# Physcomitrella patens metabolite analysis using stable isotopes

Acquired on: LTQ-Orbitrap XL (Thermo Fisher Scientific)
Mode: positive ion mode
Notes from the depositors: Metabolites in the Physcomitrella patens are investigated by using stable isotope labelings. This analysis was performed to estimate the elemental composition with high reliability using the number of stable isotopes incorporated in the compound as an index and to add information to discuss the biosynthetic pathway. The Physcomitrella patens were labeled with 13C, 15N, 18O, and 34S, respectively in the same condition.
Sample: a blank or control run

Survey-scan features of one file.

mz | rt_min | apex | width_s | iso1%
1125.974 | 36.61 | 1.4e4 | 133 | -
472.331 | 36.61 | 1.1e4 | 63 | -
519.384 | 36.61 | 8.9e3 | 48 | -
733.495 | 36.61 | 7.6e3 | 53 | -
300.253 | 36.61 | 7.1e3 | 21 | -
509.194 | 36.61 | 5.7e3 | 28 | -
436.167 | 36.61 | 5.2e3 | 105 | -
560.379 | 36.61 | 4.6e3 | 56 | -
652.390 | 36.61 | 4.2e3 | 145 | -
478.264 | 36.61 | 4.2e3 | 96 | -
407.338 | 36.61 | 3.8e3 | 26 | -
620.365 | 36.61 | 3.5e3 | 10 | -
654.406 | 36.61 | 3.4e3 | 41 | -
494.333 | 36.61 | 3.3e3 | 46 | -
498.291 | 36.61 | 3.3e3 | 23 | -
482.154 | 36.65 | 6.2e3 | 184 | -
550.114 | 36.65 | 5.0e3 | 58 | -
433.299 | 36.65 | 4.1e3 | 33 | -
706.477 | 36.65 | 3.7e3 | 33 | -
598.380 | 36.65 | 3.5e3 | 71 | -
375.293 | 36.65 | 3.5e3 | 88 | -
144.138 | 36.69 | 8.5e3 | 49 | -
392.301 | 36.69 | 6.1e3 | 308 | -
394.280 | 36.69 | 4.9e3 | 53 | -
474.343 | 36.69 | 3.7e3 | 83 | -
128.143 | 36.74 | 1.6e4 | 47 | -
867.683 | 36.74 | 1.4e4 | 38 | 50
667.367 | 36.74 | 4.5e3 | 25 | -
463.310 | 36.74 | 4.1e3 | 60 | -
422.239 | 36.74 | 3.8e3 | 26 | -
806.261 | 36.74 | 3.6e3 | 40 | -
444.058 | 36.74 | 3.4e3 | 31 | -
582.385 | 36.74 | 3.3e3 | 21 | -
363.023 | 36.74 | 3.3e3 | 18 | -
840.602 | 36.74 | 3.3e3 | 18 | -
365.346 | 36.78 | 1.3e4 | 28 | -
1126.977 | 36.78 | 1.1e4 | 78 | -
559.314 | 36.78 | 9.1e3 | 193 | -
815.685 | 36.78 | 8.6e3 | 56 | 53
532.295 | 36.78 | 8.5e3 | 196 | -
360.274 | 36.78 | 8.1e3 | 162 | -
545.420 | 36.78 | 5.8e3 | 79 | -
198.109 | 36.78 | 5.6e3 | 85 | -
378.285 | 36.78 | 4.8e3 | 194 | -
408.351 | 36.78 | 4.7e3 | 41 | -
440.286 | 36.78 | 4.1e3 | 46 | -
525.368 | 36.78 | 4.1e3 | 15 | -
592.333 | 36.78 | 3.8e3 | 43 | -
332.279 | 36.78 | 3.8e3 | 106 | -
100.112 | 36.78 | 3.8e3 | 25 | -
480.254 | 36.82 | 7.0e3 | 209 | -
300.290 | 36.82 | 6.0e3 | 10 | -
508.421 | 36.82 | 4.2e3 | 189 | -
460.327 | 36.82 | 4.1e3 | 158 | -
680.442 | 36.82 | 3.9e3 | 15 | -
357.311 | 36.82 | 3.8e3 | 21 | -
802.440 | 36.86 | 1.5e4 | 30 | -
705.464 | 36.86 | 1.1e4 | 27 | -
678.445 | 36.86 | 8.8e3 | 44 | -
841.684 | 36.86 | 7.7e3 | 41 | 49
748.402 | 36.86 | 5.0e3 | 28 | -
597.411 | 36.86 | 5.0e3 | 33 | -
405.322 | 36.86 | 4.6e3 | 156 | -
629.194 | 36.86 | 4.2e3 | 97 | -
453.257 | 36.86 | 4.0e3 | 20 | -
482.251 | 36.86 | 3.7e3 | 23 | -
252.972 | 36.86 | 3.5e3 | 40 | -
294.218 | 36.91 | 6.9e3 | 13 | -
694.387 | 36.91 | 3.9e3 | 30 | -
336.311 | 36.95 | 1.5e4 | 37 | 23
372.274 | 36.95 | 1.3e4 | 284 | -
249.160 | 36.95 | 5.9e3 | 13 | -
610.380 | 36.95 | 4.0e3 | 140 | -
618.385 | 36.95 | 3.7e3 | 47 | -
548.380 | 36.95 | 3.7e3 | 27 | -
472.290 | 36.98 | 4.7e3 | 195 | -
141.952 | 36.98 | 3.2e3 | 8 | -
432.280 | 37.02 | 1.2e4 | 12 | 47
432.310 | 37.02 | 8.1e3 | 10 | -
432.159 | 37.02 | 8.0e3 | 10 | -
198.109 | 37.02 | 7.5e3 | 13 | -
432.189 | 37.02 | 7.2e3 | 12 | -
432.107 | 37.02 | 5.9e3 | 10 | -
446.254 | 37.02 | 4.9e3 | 8 | -
818.412 | 37.05 | 1.7e4 | 10 | -
281.102 | 37.05 | 1.4e4 | 10 | -
371.327 | 37.05 | 1.3e4 | 12 | -
241.567 | 37.05 | 1.3e4 | 10 | -
458.235 | 37.05 | 1.2e4 | 12 | -
287.889 | 37.05 | 1.2e4 | 261 | -
488.265 | 37.05 | 1.1e4 | 10 | -
903.562 | 37.05 | 1.1e4 | 12 | 50
369.170 | 37.05 | 1.0e4 | 12 | -
769.523 | 37.05 | 8.5e3 | 10 | -
488.301 | 37.05 | 8.5e3 | 8 | -
418.223 | 37.05 | 8.0e3 | 10 | -
147.065 | 37.05 | 7.8e3 | 8 | -
578.281 | 37.05 | 7.3e3 | 21 | -
648.345 | 37.05 | 7.0e3 | 10 | -
188.637 | 37.05 | 6.9e3 | 26 | -
188.643 | 37.05 | 6.3e3 | 36 | -
188.652 | 37.05 | 5.6e3 | 19 | -
188.647 | 37.05 | 5.1e3 | 29 | -
513.273 | 37.05 | 4.5e3 | 10 | -
540.292 | 37.05 | 4.2e3 | 8 | -
188.655 | 37.05 | 4.2e3 | 12 | -
188.603 | 37.05 | 3.9e3 | 19 | -
188.659 | 37.05 | 3.6e3 | 10 | -
288.181 | 37.05 | 3.5e3 | 18 | -
432.296 | 37.08 | 1.4e4 | 500 | 29
432.274 | 37.08 | 1.4e4 | 12 | 39
432.197 | 37.08 | 1.3e4 | 12 | -
285.133 | 37.08 | 1.1e4 | 10 | -
404.217 | 37.08 | 9.5e3 | 8 | -
445.233 | 37.08 | 9.0e3 | 12 | -
432.166 | 37.08 | 8.8e3 | 10 | -
480.238 | 37.08 | 8.4e3 | 14 | -
486.097 | 37.08 | 8.3e3 | 8 | -
409.162 | 37.08 | 8.1e3 | 10 | -
432.325 | 37.08 | 7.6e3 | 10 | -
188.625 | 37.08 | 7.4e3 | 24 | -
129.055 | 37.08 | 7.4e3 | 8 | -
432.350 | 37.08 | 7.2e3 | 8 | -
474.249 | 37.08 | 7.0e3 | 8 | -
188.622 | 37.08 | 6.9e3 | 21 | -
188.632 | 37.08 | 6.9e3 | 26 | -
188.617 | 37.08 | 6.8e3 | 19 | -
404.223 | 37.08 | 6.7e3 | 8 | -
188.628 | 37.08 | 6.6e3 | 31 | -
432.316 | 37.08 | 6.6e3 | 10 | -
188.640 | 37.08 | 6.4e3 | 29 | -
188.613 | 37.08 | 6.3e3 | 19 | -
432.123 | 37.08 | 5.9e3 | 8 | -
188.610 | 37.08 | 5.7e3 | 19 | -
504.095 | 37.08 | 5.6e3 | 8 | -
432.116 | 37.08 | 5.3e3 | 10 | -
338.254 | 37.08 | 5.2e3 | 267 | -
621.326 | 37.08 | 4.9e3 | 12 | -
186.981 | 37.08 | 4.6e3 | 338 | -
188.606 | 37.08 | 4.5e3 | 26 | -
224.012 | 37.08 | 3.5e3 | 32 | -
294.257 | 37.11 | 1.1e4 | 16 | -
432.302 | 37.11 | 9.6e3 | 12 | -
578.317 | 37.11 | 6.0e3 | 30 | -
578.331 | 37.11 | 5.3e3 | 17 | -
116.107 | 37.11 | 4.7e3 | 78 | -
414.285 | 37.11 | 4.0e3 | 332 | -
322.295 | 37.22 | 9.0e3 | 22 | -
322.259 | 37.22 | 6.0e3 | 60 | -
294.272 | 37.26 | 1.8e4 | 12 | -
294.254 | 37.26 | 1.5e4 | 16 | -
158.154 | 37.26 | 6.3e3 | 19 | -
249.199 | 37.26 | 4.6e3 | 16 | -
579.130 | 37.26 | 3.8e3 | 52 | -
484.312 | 37.26 | 3.6e3 | 51 | -
436.309 | 37.30 | 1.1e4 | 268 | -
815.685 | 37.30 | 9.8e3 | 116 | -
507.273 | 37.30 | 8.3e3 | 169 | -
474.306 | 37.30 | 6.9e3 | 714 | -
420.296 | 37.30 | 5.6e3 | 369 | -
509.195 | 37.30 | 5.6e3 | 34 | -
400.306 | 37.30 | 5.3e3 | 73 | -
115.112 | 37.30 | 4.2e3 | 14 | -
307.010 | 37.30 | 3.8e3 | 32 | -
388.306 | 37.30 | 3.4e3 | 41 | -
424.241 | 37.34 | 1.9e4 | 207 | -
1125.975 | 37.34 | 1.5e4 | 198 | -
481.156 | 37.34 | 7.1e3 | 314 | -
210.131 | 37.34 | 5.7e3 | 405 | -
129.097 | 37.38 | 1.2e4 | 306 | -
775.421 | 37.38 | 9.0e3 | 138 | -
453.257 | 37.38 | 4.8e3 | 144 | -
550.114 | 37.38 | 4.5e3 | 309 | -
389.273 | 37.38 | 4.2e3 | 36 | -
421.263 | 37.38 | 3.5e3 | 54 | -
364.270 | 37.38 | 3.2e3 | 61 | -
488.322 | 37.42 | 7.4e3 | 155 | -
478.258 | 37.42 | 6.5e3 | 227 | -
360.202 | 37.42 | 4.1e3 | 36 | -
504.280 | 37.42 | 4.0e3 | 284 | -
132.004 | 37.42 | 3.5e3 | 26 | -
588.308 | 37.42 | 3.4e3 | 34 | -
606.385 | 37.42 | 3.4e3 | 54 | -
154.967 | 37.42 | 3.2e3 | 73 | -
350.254 | 37.47 | 4.9e3 | 444 | -
417.315 | 37.51 | 9.2e3 | 49 | -
263.176 | 37.51 | 7.3e3 | 284 | -
357.311 | 37.51 | 7.1e3 | 11 | -
415.064 | 37.51 | 4.3e3 | 349 | -
142.961 | 37.51 | 3.5e3 | 41 | -
184.986 | 37.55 | 1.3e4 | 770 | -
510.168 | 37.55 | 5.3e3 | 379 | -
525.368 | 37.55 | 4.5e3 | 36 | -
1151.974 | 37.60 | 7.6e3 | 261 | -
586.333 | 37.60 | 5.3e3 | 188 | -
1127.980 | 37.60 | 4.6e3 | 164 | -
360.151 | 37.60 | 3.5e3 | 21 | -
326.937 | 37.60 | 3.4e3 | 73 | -
451.260 | 37.64 | 1.4e4 | 267 | -
505.276 | 37.64 | 9.0e3 | 193 | -
